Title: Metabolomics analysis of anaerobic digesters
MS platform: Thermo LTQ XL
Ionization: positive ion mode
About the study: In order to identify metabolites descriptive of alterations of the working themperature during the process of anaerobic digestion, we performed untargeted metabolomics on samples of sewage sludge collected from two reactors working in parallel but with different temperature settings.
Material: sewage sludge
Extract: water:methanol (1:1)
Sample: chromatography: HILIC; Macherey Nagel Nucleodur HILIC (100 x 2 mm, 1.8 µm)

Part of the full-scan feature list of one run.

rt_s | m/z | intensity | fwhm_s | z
195 | 276.280 | 1.1e4 | 28 | -
195 | 199.180 | 9.5e3 | 19 | -
196 | 69.044 | 7.2e4 | 6 | -
196 | 181.027 | 9.9e3 | 26 | -
197 | 356.352 | 9.4e3 | 33 | -
197 | 286.121 | 8.1e3 | 20 | -
198 | 88.075 | 2.3e5 | 6 | -
198 | 203.139 | 1.9e4 | 40 | -
199 | 377.146 | 3.0e4 | 39 | -
199 | 112.895 | 8.1e3 | 27 | -
201 | 59.060 | 2.5e5 | 6 | -
201 | 344.228 | 7.7e4 | 53 | 1
201 | 365.157 | 1.4e4 | 17 | -
201 | 274.266 | 9.5e3 | 19 | -
202 | 136.061 | 3.9e5 | 11 | -
202 | 74.096 | 4.4e4 | 82 | -
203 | 300.289 | 1.4e4 | 14 | -
205 | 64.015 | 3.1e5 | 12 | -
205 | 325.073 | 8.2e3 | 18 | -
207 | 274.279 | 1.5e4 | 25 | -
207 | 274.282 | 1.0e4 | 13 | -
209 | 300.965 | 9.6e3 | 22 | -
210 | 60.044 | 3.6e5 | 11 | -
210 | 83.060 | 3.1e4 | 67 | -
211 | 111.066 | 2.8e4 | 27 | -
211 | 105.042 | 1.1e4 | 17 | -
211 | 394.353 | 9.4e3 | 7 | -
212 | 187.144 | 1.0e4 | 28 | -
212 | 152.959 | 8.0e3 | 8 | -
213 | 64.015 | 3.6e5 | 20 | -
214 | 225.054 | 4.6e4 | 109 | -
214 | 164.037 | 1.1e4 | 29 | -
214 | 163.017 | 8.9e3 | 47 | -
215 | 59.060 | 2.6e5 | 15 | -
215 | 239.149 | 8.4e3 | 20 | -
215 | 243.117 | 8.2e3 | 44 | -
216 | 60.044 | 3.3e5 | 6 | -
216 | 88.075 | 2.3e5 | 14 | -
216 | 242.080 | 2.3e4 | 75 | -
217 | 269.088 | 3.4e5 | 55 | -
218 | 64.015 | 3.5e5 | 5 | -
218 | 307.044 | 4.4e4 | 59 | 1
218 | 476.328 | 8.0e3 | 7 | -
219 | 159.043 | 5.5e4 | 59 | -
222 | 177.032 | 2.1e4 | 36 | -
222 | 168.933 | 8.7e3 | 41 | -
222 | 251.069 | 8.4e3 | 25 | -
223 | 105.042 | 1.2e4 | 15 | -
223 | 526.432 | 8.7e3 | 18 | -
224 | 274.279 | 2.1e4 | 29 | -
224 | 60.045 | 9.7e3 | 5 | -
225 | 270.091 | 2.3e4 | 55 | -
226 | 88.075 | 2.6e5 | 7 | -
226 | 274.268 | 1.8e4 | 11 | -
226 | 274.267 | 1.4e4 | 10 | -
226 | 137.043 | 1.2e4 | 22 | -
226 | 389.257 | 1.1e4 | 54 | -
227 | 126.066 | 8.8e4 | 39 | -
227 | 330.336 | 1.7e4 | 95 | -
227 | 272.258 | 1.6e4 | 38 | -
227 | 268.098 | 1.3e4 | 11 | -
227 | 288.117 | 9.3e3 | 17 | -
229 | 242.113 | 6.6e4 | 41 | -
229 | 118.086 | 1.8e4 | 7 | -
229 | 166.974 | 1.6e4 | 5 | -
229 | 152.959 | 1.4e4 | 7 | -
230 | 164.110 | 1.6e5 | 20 | 1
230 | 124.087 | 1.4e4 | 26 | -
230 | 105.042 | 1.2e4 | 18 | -
230 | 409.183 | 9.4e3 | 15 | -
231 | 136.061 | 1.0e5 | 14 | -
231 | 276.281 | 1.2e4 | 36 | -
231 | 286.107 | 8.9e3 | 30 | -
231 | 266.088 | 8.9e3 | 49 | -
232 | 114.091 | 1.0e4 | 11 | -
232 | 172.152 | 8.2e3 | 17 | -
234 | 64.015 | 3.3e5 | 7 | -
235 | 244.190 | 4.4e4 | 14 | 1
235 | 123.091 | 2.1e4 | 61 | -
235 | 226.180 | 1.3e4 | 18 | -
236 | 96.922 | 1.1e4 | 21 | -
237 | 60.044 | 3.6e5 | 10 | -
238 | 69.044 | 7.3e4 | 26 | -
240 | 114.091 | 1.3e4 | 55 | -
240 | 165.113 | 8.3e3 | 13 | -
242 | 60.044 | 3.5e5 | 11 | -
242 | 274.266 | 1.3e4 | 24 | -
243 | 137.043 | 1.0e4 | 10 | -
243 | 286.106 | 1.0e4 | 50 | -
243 | 189.123 | 9.6e3 | 11 | -
244 | 164.110 | 1.6e5 | 12 | -
244 | 468.389 | 9.0e3 | 67 | -
245 | 286.120 | 1.2e4 | 29 | -
245 | 113.071 | 8.5e3 | 19 | -
246 | 388.254 | 6.1e4 | 52 | -
247 | 372.036 | 1.2e4 | 29 | -
247 | 300.053 | 1.2e4 | 19 | -
249 | 118.086 | 1.8e4 | 43 | -
251 | 333.263 | 8.6e3 | 13 | -
253 | 69.044 | 6.5e4 | 6 | -
253 | 328.321 | 1.6e4 | 62 | -
253 | 284.222 | 1.1e4 | 15 | -
253 | 141.032 | 9.3e3 | 44 | -
254 | 59.060 | 3.0e5 | 8 | -
254 | 88.075 | 2.9e5 | 5 | -
254 | 164.110 | 2.1e5 | 16 | -
254 | 330.336 | 1.7e4 | 36 | -
254 | 268.098 | 1.1e4 | 23 | -
254 | 441.343 | 1.0e4 | 39 | -
254 | 371.298 | 8.0e3 | 11 | -
255 | 300.965 | 9.9e3 | 11 | -
255 | 216.159 | 9.2e3 | 9 | -
255 | 198.923 | 8.9e3 | 21 | -
256 | 60.044 | 3.5e5 | 5 | -
256 | 131.117 | 8.6e3 | 18 | -
257 | 129.065 | 9.3e3 | 39 | -
258 | 123.091 | 2.1e4 | 28 | -
258 | 286.121 | 1.0e4 | 13 | -
260 | 206.024 | 8.9e3 | 13 | -
261 | 152.959 | 1.3e4 | 6 | -
262 | 64.015 | 4.4e5 | 10 | -
262 | 60.044 | 4.0e5 | 5 | -
262 | 81.988 | 4.2e4 | 47 | -
262 | 414.321 | 2.8e4 | 147 | -
262 | 228.196 | 1.0e4 | 39 | -
262 | 284.099 | 1.5e4 | 24 | -
263 | 142.016 | 5.0e4 | 81 | -
264 | 242.080 | 3.0e4 | 29 | -
264 | 81.044 | 9.4e3 | 9 | -
265 | 259.107 | 1.1e4 | 9 | -
266 | 159.043 | 9.3e4 | 67 | -
266 | 162.946 | 1.8e4 | 84 | -
266 | 268.097 | 1.3e4 | 12 | 1
266 | 96.922 | 9.1e3 | 7 | -
268 | 263.010 | 1.2e4 | 44 | -
268 | 325.073 | 9.5e3 | 46 | -
269 | 59.060 | 3.0e5 | 7 | -
269 | 164.110 | 2.1e5 | 11 | -
271 | 64.015 | 4.4e5 | 8 | -
271 | 88.075 | 2.8e5 | 14 | -
271 | 213.054 | 9.2e3 | 47 | -
272 | 371.298 | 9.0e3 | 52 | -
273 | 302.305 | 2.5e4 | 63 | -
273 | 103.955 | 1.1e4 | 13 | -
273 | 283.026 | 8.0e3 | 45 | -
274 | 287.117 | 7.4e4 | 122 | -
274 | 251.077 | 1.2e4 | 41 | -
275 | 166.072 | 1.5e4 | 41 | -
275 | 151.096 | 1.5e4 | 25 | -
276 | 60.044 | 3.6e5 | 14 | -
276 | 96.921 | 1.6e4 | 11 | -
276 | 195.122 | 9.9e3 | 50 | -
276 | 391.284 | 9.7e3 | 33 | -
277 | 144.982 | 2.6e5 | 33 | -
277 | 370.295 | 2.7e4 | 132 | -
277 | 258.242 | 2.6e4 | 81 | -
277 | 111.066 | 2.0e4 | 11 | -
277 | 179.972 | 1.7e4 | 5 | -
277 | 114.091 | 1.5e4 | 10 | -
277 | 251.069 | 1.0e4 | 50 | -
277 | 378.321 | 9.6e3 | 52 | -
277 | 307.036 | 8.3e3 | 28 | -
278 | 350.326 | 9.6e3 | 26 | -
278 | 397.294 | 8.2e3 | 13 | -
279 | 64.015 | 4.3e5 | 10 | -
279 | 143.081 | 1.3e4 | 35 | -
279 | 286.107 | 1.1e4 | 35 | -
280 | 112.050 | 3.2e5 | 5 | -
281 | 269.080 | 3.6e4 | 76 | -
281 | 515.243 | 3.0e4 | 14 | 1
281 | 210.079 | 9.3e3 | 32 | -
281 | 89.079 | 8.3e3 | 8 | -
281 | 82.052 | 8.1e3 | 12 | -
282 | 274.266 | 1.7e4 | 14 | -
283 | 118.086 | 1.6e4 | 7 | -
283 | 165.113 | 1.3e4 | 40 | -
283 | 112.895 | 1.2e4 | 42 | -
283 | 326.067 | 8.4e3 | 23 | -
284 | 177.032 | 2.2e4 | 27 | -
284 | 199.038 | 9.0e3 | 28 | -
285 | 274.281 | 2.3e4 | 11 | -
285 | 286.121 | 1.4e4 | 25 | -
285 | 286.107 | 1.3e4 | 22 | -
287 | 144.982 | 3.2e5 | 10 | -
287 | 288.110 | 5.1e4 | 163 | -
287 | 181.028 | 1.2e4 | 23 | -
288 | 114.091 | 1.1e4 | 11 | -
290 | 145.097 | 1.7e4 | 55 | -
291 | 88.075 | 2.7e5 | 6 | -
291 | 372.347 | 1.0e4 | 32 | -
293 | 177.032 | 2.2e4 | 42 | -
294 | 60.044 | 3.6e5 | 9 | -
294 | 59.060 | 3.4e5 | 20 | -
294 | 198.185 | 4.0e4 | 45 | -
294 | 424.363 | 8.8e3 | 27 | -
295 | 164.110 | 2.8e5 | 19 | -
295 | 161.092 | 1.7e4 | 19 | -
295 | 512.415 | 8.3e3 | 31 | -
296 | 146.980 | 9.6e4 | 79 | -
296 | 200.902 | 2.0e4 | 9 | -
